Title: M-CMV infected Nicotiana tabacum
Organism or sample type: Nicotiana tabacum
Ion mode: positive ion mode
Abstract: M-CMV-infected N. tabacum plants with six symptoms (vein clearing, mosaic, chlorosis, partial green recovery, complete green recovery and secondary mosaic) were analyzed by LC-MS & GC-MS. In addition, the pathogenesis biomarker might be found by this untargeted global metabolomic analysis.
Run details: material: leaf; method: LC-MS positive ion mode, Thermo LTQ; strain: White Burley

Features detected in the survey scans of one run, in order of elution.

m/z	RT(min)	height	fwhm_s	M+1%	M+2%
310.5	5.04	1.6e4	5	-	-
664.3	5.04	1.6e4	9	-	-
521.4	5.04	1.4e4	4	-	-
874.9	5.04	1.3e4	3	-	-
997.1	5.05	6.8e4	2	-	-
865.8	5.05	3.7e4	5	-	-
768.8	5.05	2.6e4	6	-	-
352.5	5.05	2.5e4	3	-	-
877.7	5.05	2.4e4	5	-	-
835.6	5.05	2.3e4	5	-	-
496.6	5.05	2.1e4	3	-	-
906.7	5.05	2.1e4	12	-	-
689.7	5.05	2.1e4	5	-	-
683.6	5.05	2.0e4	3	-	-
776.7	5.05	1.9e4	10	-	-
739.4	5.05	1.9e4	2	-	-
838.6	5.05	1.9e4	8	-	-
855.7	5.05	1.4e4	14	-	-
693.5	5.05	1.3e4	5	-	-
478.3	5.05	7.3e4	2	-	-
483.3	5.05	7.0e4	2	48	-
992.7	5.05	6.3e4	2	50	-
878.8	5.05	5.6e4	3	-	-
355.5	5.05	4.9e4	3	-	-
844.7	5.05	4.8e4	2	78	-
965.9	5.05	4.6e4	3	-	-
862.8	5.05	3.4e4	8	-	-
298.5	5.05	3.3e4	1	-	-
858.6	5.05	3.1e4	6	-	-
868.7	5.05	2.8e4	6	-	-
494.3	5.05	2.5e4	3	-	-
884.5	5.05	2.3e4	3	-	-
447.5	5.05	2.2e4	4	-	-
423.4	5.05	1.7e4	4	-	-
914.7	5.05	1.6e4	6	-	-
302.4	5.06	6.2e4	2	-	-
990.0	5.06	4.2e4	3	-	-
925.0	5.06	3.7e4	3	45	-
583.6	5.06	3.7e4	8	-	-
967.8	5.06	3.4e4	3	-	-
272.4	5.06	3.2e4	2	-	-
640.4	5.06	2.5e4	4	-	-
493.6	5.06	2.5e4	4	-	-
872.6	5.06	2.5e4	4	-	-
910.8	5.06	2.3e4	10	-	-
832.7	5.06	2.3e4	5	-	-
788.7	5.06	2.2e4	5	-	-
864.4	5.06	2.2e4	4	-	-
802.7	5.06	2.1e4	6	70	-
798.8	5.06	2.0e4	7	-	-
949.9	5.06	1.9e4	10	-	-
962.9	5.06	1.9e4	9	-	-
615.4	5.06	1.8e4	2	63	-
335.4	5.06	1.8e4	4	-	-
771.8	5.06	1.7e4	4	-	-
333.4	5.07	7.6e4	4	-	-
794.7	5.07	7.3e4	4	55	-
842.7	5.07	4.6e4	4	62	-
964.9	5.07	4.3e4	4	-	-
876.4	5.07	2.9e4	4	-	-
327.5	5.07	2.9e4	3	-	-
924.7	5.07	2.6e4	5	63	-
853.9	5.07	2.5e4	4	79	-
892.8	5.07	2.2e4	7	-	-
801.6	5.07	2.2e4	8	-	-
952.0	5.07	2.1e4	5	92	-
699.8	5.07	1.9e4	2	-	-
737.5	5.07	1.8e4	6	-	-
776.1	5.07	1.7e4	3	-	-
901.9	5.07	1.5e4	5	-	-
480.5	5.07	1.5e4	3	-	-
671.6	5.07	1.5e4	7	-	-
208.2	5.07	1.3e4	10	-	-
980.8	5.08	4.1e4	2	62	-
603.5	5.08	3.6e4	2	-	-
598.3	5.08	2.8e4	5	-	-
265.3	5.08	2.8e4	2	-	-
880.9	5.08	2.6e4	6	-	-
708.5	5.08	2.3e4	5	-	-
791.8	5.08	2.3e4	5	-	-
895.8	5.08	1.9e4	9	-	-
966.8	5.08	1.9e4	5	-	-
786.7	5.08	1.8e4	5	-	-
753.8	5.08	1.7e4	4	-	-
571.6	5.08	1.6e4	10	-	-
769.3	5.08	1.4e4	3	-	-
312.2	5.08	5.5e4	2	-	-
687.4	5.08	5.1e4	3	-	-
598.4	5.08	3.7e4	3	-	-
713.6	5.08	3.0e4	5	71	-
906.1	5.08	2.9e4	5	-	-
604.6	5.08	2.8e4	3	-	-
881.6	5.08	2.8e4	7	-	-
980.1	5.08	2.6e4	5	-	-
968.6	5.08	2.5e4	2	-	-
698.8	5.08	2.4e4	3	-	-
948.8	5.08	2.4e4	13	-	-
429.3	5.08	2.4e4	3	-	-
936.8	5.08	2.3e4	11	-	-
905.2	5.08	2.0e4	6	-	-
